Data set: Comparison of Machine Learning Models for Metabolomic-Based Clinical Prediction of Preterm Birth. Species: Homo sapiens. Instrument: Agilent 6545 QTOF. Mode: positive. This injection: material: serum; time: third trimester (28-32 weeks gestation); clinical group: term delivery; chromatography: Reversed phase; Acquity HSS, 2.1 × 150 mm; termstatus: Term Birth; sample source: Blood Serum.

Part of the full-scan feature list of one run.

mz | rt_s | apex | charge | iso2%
319.224 | 588 | 9.3e2 | - | -
314.341 | 588 | 4.6e2 | - | -
414.785 | 588 | 9.2e2 | - | -
553.872 | 589 | 7.7e2 | - | -
307.224 | 589 | 4.5e2 | - | -
352.199 | 589 | 1.2e3 | 1 | -
454.291 | 589 | 1.1e3 | - | -
347.160 | 589 | 1.1e3 | - | -
415.287 | 589 | 4.4e2 | - | -
534.838 | 590 | 1.3e3 | - | -
556.851 | 590 | 1.2e3 | 2 | -
532.360 | 590 | 6.1e2 | - | -
347.181 | 590 | 5.8e2 | - | -
395.250 | 590 | 3.0e3 | - | -
202.591 | 590 | 6.2e2 | - | -
279.195 | 590 | 1.9e3 | 1 | -
762.555 | 590 | 4.8e2 | - | -
767.511 | 591 | 2.1e3 | 1 | -
531.859 | 591 | 1.0e3 | - | -
295.189 | 591 | 6.3e2 | - | -
391.164 | 591 | 4.9e2 | - | -
102.970 | 591 | 4.4e2 | - | -
737.500 | 591 | 1.7e3 | 1 | -
395.752 | 591 | 1.2e3 | - | -
263.198 | 591 | 1.0e3 | - | -
534.337 | 591 | 2.6e3 | 1 | -
250.179 | 594 | 5.3e2 | - | -
509.845 | 594 | 1.3e3 | - | -
373.236 | 594 | 7.3e2 | - | -
271.188 | 594 | 6.4e2 | - | -
69.994 | 594 | 6.1e2 | - | -
297.146 | 594 | 4.7e2 | - | -
392.772 | 594 | 4.5e2 | - | -
513.326 | 595 | 5.8e2 | - | -
512.323 | 595 | 3.1e3 | 2 | -
177.080 | 596 | 5.4e2 | - | -
367.244 | 596 | 4.4e2 | - | -
718.529 | 597 | 7.2e2 | - | -
255.193 | 597 | 7.1e2 | - | -
275.161 | 597 | 4.6e2 | - | -
315.194 | 597 | 2.7e3 | 1 | -
317.208 | 597 | 7.9e2 | - | -
337.176 | 597 | 7.8e2 | - | -
236.095 | 597 | 5.5e2 | - | -
619.305 | 597 | 5.2e2 | - | -
274.180 | 597 | 2.6e3 | 1 | -
510.347 | 597 | 6.6e2 | - | -
253.143 | 597 | 5.5e2 | - | -
349.168 | 598 | 2.1e3 | 2 | -
400.125 | 598 | 1.8e3 | 1 | 30
421.745 | 598 | 1.1e3 | 2 | -
197.593 | 598 | 1.0e3 | - | -
218.105 | 598 | 1.0e3 | - | -
350.167 | 598 | 8.8e2 | - | -
250.186 | 598 | 6.9e2 | - | -
321.239 | 598 | 6.3e2 | - | -
640.335 | 598 | 5.2e2 | - | -
107.966 | 598 | 4.8e2 | - | -
359.159 | 598 | 4.6e2 | - | -
332.138 | 598 | 1.5e3 | 1 | -
368.218 | 598 | 1.1e3 | - | -
482.754 | 598 | 6.2e2 | - | -
546.354 | 598 | 5.4e2 | - | -
641.287 | 598 | 5.4e2 | - | -
352.059 | 598 | 4.3e2 | - | -
206.101 | 598 | 3.1e3 | - | -
161.096 | 598 | 2.8e3 | - | -
489.338 | 598 | 2.4e3 | 1 | -
449.148 | 598 | 8.0e2 | - | -
639.385 | 598 | 7.2e2 | 1 | -
297.239 | 598 | 6.7e2 | - | -
142.976 | 598 | 5.5e2 | - | -
310.668 | 598 | 5.1e2 | - | -
237.111 | 598 | 5.1e2 | - | -
101.949 | 598 | 4.8e2 | - | -
332.221 | 599 | 3.1e3 | 1 | -
194.593 | 599 | 2.9e3 | 2 | -
370.258 | 599 | 2.2e3 | 1 | -
670.315 | 599 | 2.1e3 | 1 | -
651.409 | 599 | 7.3e2 | - | -
269.138 | 599 | 5.7e2 | - | -
259.168 | 599 | 4.8e2 | - | -
349.234 | 599 | 4.4e2 | - | -
359.218 | 599 | 8.8e2 | - | -
203.106 | 599 | 7.5e2 | - | -
209.117 | 599 | 6.5e2 | - | -
410.147 | 599 | 5.8e2 | - | -
345.166 | 599 | 4.9e2 | - | -
91.504 | 599 | 2.9e3 | - | -
165.054 | 599 | 9.2e2 | - | -
206.603 | 599 | 6.9e2 | - | -
221.117 | 599 | 6.7e2 | - | -
629.898 | 599 | 5.9e2 | - | -
215.608 | 600 | 1.1e3 | - | -
488.334 | 600 | 7.7e2 | - | -
408.122 | 600 | 7.6e2 | - | -
333.202 | 600 | 6.9e2 | - | -
157.083 | 600 | 7.4e2 | - | -
626.918 | 600 | 4.5e2 | 2 | -
78.999 | 601 | 6.4e2 | - | -
369.202 | 601 | 4.8e2 | - | -
305.208 | 601 | 1.2e3 | - | -
400.722 | 601 | 8.9e2 | 2 | -
629.396 | 601 | 8.4e2 | - | -
261.182 | 601 | 6.7e2 | - | -
479.319 | 601 | 5.1e2 | - | -
539.318 | 602 | 1.2e3 | 1 | -
246.624 | 602 | 9.8e2 | - | -
495.292 | 602 | 6.2e2 | - | -
498.255 | 602 | 4.6e2 | - | -
476.274 | 602 | 2.7e3 | 1 | -
269.208 | 602 | 8.5e2 | - | -
487.833 | 602 | 1.5e3 | - | -
490.812 | 603 | 1.8e3 | 2 | -
607.383 | 603 | 1.3e3 | - | -
604.906 | 603 | 5.7e2 | 2 | -
327.192 | 603 | 2.1e3 | - | -
128.951 | 603 | 5.6e2 | - | -
255.193 | 603 | 1.3e3 | - | -
329.207 | 603 | 6.2e2 | - | -
339.191 | 604 | 5.5e2 | - | -
130.966 | 604 | 4.9e2 | - | -
468.799 | 604 | 2.0e3 | - | -
117.959 | 604 | 7.1e2 | - | -
429.143 | 604 | 5.7e2 | - | -
465.819 | 604 | 1.5e3 | 2 | -
674.503 | 604 | 6.5e2 | - | -
607.885 | 605 | 7.9e2 | - | -
421.745 | 605 | 5.4e2 | - | -
202.591 | 605 | 4.5e2 | - | -
325.234 | 606 | 7.2e2 | - | -
457.306 | 606 | 4.7e2 | 2 | -
467.260 | 606 | 5.2e2 | - | -
913.603 | 606 | 5.1e2 | - | -
297.146 | 606 | 1.9e3 | 2 | -
313.670 | 606 | 5.6e2 | - | -
595.256 | 606 | 4.9e2 | - | -
580.291 | 607 | 1.1e3 | - | -
524.299 | 607 | 9.4e2 | 2 | -
587.311 | 607 | 6.0e2 | - | -
522.797 | 607 | 5.6e2 | 2 | -
576.278 | 607 | 9.0e2 | - | -
991.669 | 607 | 2.2e3 | 1 | -
765.986 | 607 | 1.7e3 | 2 | -
603.298 | 607 | 1.3e3 | - | -
534.293 | 607 | 9.4e2 | - | -
526.302 | 607 | 6.3e2 | - | -
586.308 | 608 | 2.2e3 | - | -
295.644 | 608 | 8.2e2 | - | -
296.146 | 608 | 6.9e2 | - | -
540.315 | 608 | 4.5e2 | - | -
298.145 | 608 | 8.2e2 | - | -
762.977 | 608 | 5.9e2 | 2 | -
384.217 | 608 | 5.8e2 | - | -
292.654 | 608 | 7.8e2 | - | -
395.276 | 608 | 7.3e2 | - | -
445.312 | 609 | 5.2e2 | - | -
597.280 | 609 | 5.0e2 | - | -
276.633 | 609 | 5.3e2 | - | -
309.182 | 609 | 4.6e2 | - | -
98.984 | 609 | 2.3e3 | - | -
312.229 | 609 | 1.4e3 | 1 | -
869.578 | 610 | 7.9e2 | - | -
630.478 | 610 | 7.0e2 | - | -
583.395 | 610 | 5.4e2 | - | -
140.068 | 610 | 1.6e3 | - | -
663.427 | 611 | 4.7e2 | - | -
585.370 | 611 | 1.6e3 | 2 | -
444.308 | 612 | 7.7e2 | - | -
582.893 | 612 | 7.5e2 | - | -
318.239 | 612 | 5.9e2 | - | -
447.287 | 612 | 5.6e2 | - | -
443.806 | 613 | 1.5e3 | - | -
369.098 | 613 | 8.0e2 | - | -
392.175 | 613 | 4.9e2 | - | -
560.879 | 613 | 1.1e3 | - | -
371.095 | 614 | 4.8e2 | - | -
343.223 | 614 | 2.6e3 | 1 | -
522.354 | 614 | 2.1e3 | 1 | -
319.224 | 615 | 1.9e3 | 1 | -
280.654 | 615 | 7.7e2 | - | -
563.357 | 615 | 2.2e3 | 2 | -
544.336 | 615 | 7.8e2 | - | -
273.159 | 616 | 6.1e2 | - | -
107.966 | 616 | 4.7e2 | - | -
345.166 | 616 | 7.4e2 | - | -
561.381 | 617 | 7.3e2 | - | -
287.198 | 617 | 1.3e3 | - | -
825.552 | 617 | 1.2e3 | - | -
347.255 | 617 | 4.9e2 | - | -
204.139 | 618 | 1.7e3 | - | -
421.793 | 618 | 1.2e3 | 2 | -
243.135 | 618 | 4.5e2 | - | -
542.347 | 619 | 6.7e2 | - | -
259.631 | 619 | 5.7e2 | - | -
541.344 | 620 | 3.0e3 | 2 | -
424.773 | 620 | 1.5e3 | - | -
658.417 | 620 | 6.2e2 | - | -
480.307 | 620 | 2.8e3 | 1 | -
538.866 | 620 | 1.2e3 | 2 | -
502.289 | 620 | 8.9e2 | - | -
98.096 | 620 | 6.0e2 | - | -
409.767 | 620 | 5.2e2 | - | -
826.555 | 620 | 4.6e2 | - | -
586.450 | 621 | 5.4e2 | - | -
325.284 | 621 | 4.5e2 | - | -
250.178 | 621 | 4.7e2 | - | -
591.406 | 621 | 2.6e3 | - | -
291.160 | 621 | 5.3e2 | - | -
293.208 | 621 | 4.9e2 | - | -
198.601 | 622 | 1.0e3 | - | -
333.165 | 622 | 6.7e2 | - | -
438.296 | 622 | 6.7e2 | - | -
399.174 | 622 | 1.1e3 | - | -
347.182 | 622 | 1.0e3 | - | -
795.542 | 622 | 9.7e2 | 1 | -
592.409 | 622 | 7.3e2 | - | -
393.157 | 622 | 7.3e2 | - | -
224.092 | 622 | 6.3e2 | - | -
520.334 | 622 | 6.2e2 | - | -
166.580 | 622 | 5.9e2 | - | -
416.164 | 622 | 4.6e2 | - | -
249.184 | 623 | 2.2e3 | - | -
240.232 | 623 | 9.4e2 | - | -
333.145 | 623 | 1.5e3 | 1 | -
409.265 | 623 | 1.1e3 | - | -
354.263 | 623 | 6.1e2 | - | -
519.833 | 624 | 1.6e3 | - | -
548.378 | 624 | 1.1e3 | 1 | -
285.153 | 624 | 1.1e3 | 2 | -
513.340 | 624 | 5.2e2 | - | -
312.362 | 624 | 4.5e2 | - | -
531.352 | 624 | 1.6e3 | 1 | 22
365.135 | 624 | 8.7e2 | - | -
569.299 | 624 | 4.8e2 | - | -
516.853 | 625 | 1.3e3 | - | -
402.759 | 625 | 8.7e2 | 2 | -
781.526 | 625 | 1.8e3 | - | -
519.331 | 626 | 2.8e3 | - | -
341.208 | 626 | 6.4e2 | - | -
489.338 | 626 | 5.6e2 | - | -
517.355 | 626 | 6.4e2 | 2 | -
402.258 | 626 | 2.1e3 | - | -
445.312 | 626 | 1.2e3 | 1 | -
401.286 | 627 | 2.8e3 | 1 | -
636.404 | 627 | 8.3e2 | - | -
782.530 | 627 | 7.0e2 | - | -
289.641 | 628 | 8.5e2 | - | -
104.106 | 628 | 7.8e2 | - | -
545.339 | 628 | 1.6e3 | 1 | -
636.906 | 628 | 5.6e2 | - | -
476.318 | 629 | 5.1e2 | - | -
459.294 | 629 | 4.8e2 | - | -
315.135 | 630 | 6.3e2 | - | -
294.206 | 630 | 1.3e3 | - | -
221.117 | 630 | 8.8e2 | - | -
486.328 | 631 | 4.4e2 | - | -
614.391 | 631 | 1.1e3 | 2 | -
346.133 | 631 | 4.9e2 | - | -
495.342 | 632 | 8.4e2 | 2 | -
738.504 | 632 | 7.9e2 | - | -
547.380 | 633 | 1.3e3 | - | -
494.840 | 633 | 1.4e3 | - | -
498.321 | 633 | 6.6e2 | - | -
611.913 | 634 | 5.1e2 | - | -
732.545 | 634 | 4.5e2 | - | -
737.501 | 635 | 2.3e3 | - | -
380.245 | 635 | 6.8e2 | - | -
397.197 | 635 | 4.7e2 | - | -
590.401 | 635 | 4.9e2 | - | -
592.378 | 636 | 1.4e3 | 2 | -
289.213 | 636 | 4.7e2 | - | -
102.970 | 637 | 4.6e2 | - | -
475.305 | 637 | 3.3e3 | - | -
317.208 | 637 | 8.5e2 | - | -
473.329 | 637 | 7.9e2 | - | -
589.901 | 637 | 7.4e2 | - | -
331.187 | 637 | 5.2e2 | - | -
459.790 | 637 | 4.7e2 | - | -
399.198 | 638 | 1.5e3 | 1 | -
394.328 | 638 | 4.5e2 | - | -
472.827 | 638 | 1.3e3 | - | -
236.164 | 639 | 1.8e3 | 1 | -
300.090 | 639 | 4.8e2 | - | -
399.249 | 639 | 1.3e3 | - | -
161.096 | 639 | 1.2e3 | - | -
299.161 | 639 | 8.5e2 | - | -
464.313 | 639 | 5.9e2 | - | -
101.949 | 639 | 5.0e2 | - | -
316.665 | 639 | 4.6e2 | - | -
199.093 | 640 | 2.6e3 | 2 | -
296.153 | 640 | 1.5e3 | 2 | -
142.976 | 640 | 5.2e2 | - | -
475.807 | 640 | 1.6e3 | - | -
568.389 | 641 | 5.6e2 | - | -
476.308 | 641 | 5.3e2 | - | -
693.474 | 642 | 1.8e3 | - | -
283.224 | 642 | 1.8e3 | - | -
320.255 | 643 | 3.3e3 | 1 | -
570.867 | 643 | 9.9e2 | - | -
327.250 | 643 | 6.3e2 | - | -
567.887 | 643 | 8.0e2 | - | -
694.477 | 643 | 6.5e2 | - | -
503.354 | 644 | 5.0e2 | - | -
570.365 | 645 | 1.6e3 | 1 | -
371.276 | 645 | 6.0e2 | - | -
311.197 | 645 | 6.5e2 | - | -
453.292 | 646 | 2.8e3 | - | -
451.316 | 646 | 6.1e2 | - | -
397.197 | 646 | 5.3e2 | - | -
453.794 | 647 | 1.3e3 | - | -
883.594 | 647 | 4.7e2 | - | -
450.815 | 647 | 1.1e3 | - | -
335.124 | 648 | 1.3e3 | - | -
421.254 | 648 | 5.0e2 | - | -
567.349 | 648 | 5.2e2 | - | -
367.187 | 648 | 1.1e3 | - | -
665.425 | 649 | 4.5e2 | 2 | -
545.874 | 649 | 9.5e2 | 2 | -
548.352 | 650 | 1.9e3 | - | -
438.287 | 652 | 1.3e3 | 2 | -
431.279 | 653 | 1.9e3 | 2 | -
277.213 | 653 | 1.0e3 | - | -
314.305 | 654 | 1.3e3 | - | -
548.854 | 654 | 1.0e3 | - | -
92.503 | 654 | 4.8e2 | - | -
402.263 | 654 | 4.8e2 | - | -
853.583 | 654 | 4.7e2 | - | -
250.178 | 654 | 4.6e2 | - | -
115.964 | 654 | 1.9e3 | - | -
649.448 | 654 | 1.3e3 | - | -
269.247 | 654 | 9.3e2 | - | -
839.568 | 654 | 7.2e2 | 1 | -
140.068 | 654 | 4.9e2 | - | -
428.801 | 655 | 7.0e2 | - | -
339.157 | 655 | 1.0e3 | - | -
495.292 | 655 | 7.3e2 | - | -
643.412 | 655 | 5.4e2 | - | -
341.154 | 655 | 6.0e2 | - | -
526.339 | 656 | 1.9e3 | - | -
523.861 | 656 | 9.8e2 | 2 | -
383.203 | 656 | 8.4e2 | - | -
409.198 | 657 | 2.8e3 | 1 | -
363.111 | 657 | 6.6e2 | - | -
200.083 | 658 | 9.7e2 | - | -
411.092 | 658 | 8.8e2 | 1 | -
317.114 | 658 | 8.7e2 | - | -
205.085 | 658 | 9.7e2 | - | -
526.840 | 659 | 1.0e3 | 2 | -
354.263 | 661 | 9.2e2 | - | -
253.143 | 661 | 5.3e2 | - | -
621.399 | 662 | 7.7e2 | 2 | -
355.244 | 662 | 5.8e2 | - | -
504.828 | 663 | 1.0e3 | 2 | -
501.848 | 663 | 9.4e2 | 2 | -
795.542 | 663 | 7.2e2 | 1 | -
409.265 | 663 | 1.1e3 | 2 | -
504.326 | 664 | 2.0e3 | - | -
488.810 | 664 | 4.5e2 | - | -
340.393 | 664 | 5.3e2 | - | -
327.229 | 665 | 1.2e3 | - | -
605.421 | 665 | 5.3e2 | - | -
599.888 | 666 | 5.1e2 | - | -
283.224 | 667 | 3.0e3 | 1 | -
599.386 | 667 | 8.6e2 | - | -
186.583 | 667 | 4.4e2 | - | -
297.240 | 668 | 7.2e2 | - | -
482.815 | 671 | 7.9e2 | - | -
361.177 | 672 | 2.4e3 | - | -
375.321 | 672 | 7.0e2 | - | -
194.116 | 672 | 5.3e2 | - | -
482.313 | 672 | 1.6e3 | 1 | -
327.250 | 673 | 8.0e2 | - | -
751.516 | 673 | 7.6e2 | 1 | -
574.895 | 673 | 5.1e2 | - | -
479.835 | 674 | 7.4e2 | 2 | -
344.225 | 674 | 6.4e2 | - | -
362.180 | 674 | 5.5e2 | - | -
389.281 | 674 | 9.5e2 | - | -
595.380 | 674 | 4.7e2 | - | -
577.373 | 675 | 9.0e2 | - | -
349.177 | 676 | 1.1e3 | 1 | -
107.966 | 676 | 4.7e2 | - | -
577.874 | 676 | 5.4e2 | - | -
551.354 | 677 | 6.6e2 | - | -
190.599 | 678 | 7.1e2 | - | -
385.168 | 678 | 1.2e3 | - | -
439.188 | 679 | 1.8e3 | 1 | 37
509.307 | 679 | 6.5e2 | - | -
173.132 | 679 | 4.5e2 | - | -
211.112 | 679 | 1.1e3 | - | -
507.328 | 679 | 6.7e2 | - | -
463.302 | 679 | 6.7e2 | - | -
409.256 | 679 | 4.6e2 | - | -
457.822 | 680 | 5.0e2 | - | -
201.976 | 680 | 4.4e2 | - | -
555.862 | 680 | 5.6e2 | - | -
274.273 | 680 | 5.1e2 | - | -
375.249 | 680 | 5.6e2 | - | -
419.275 | 680 | 5.2e2 | - | -
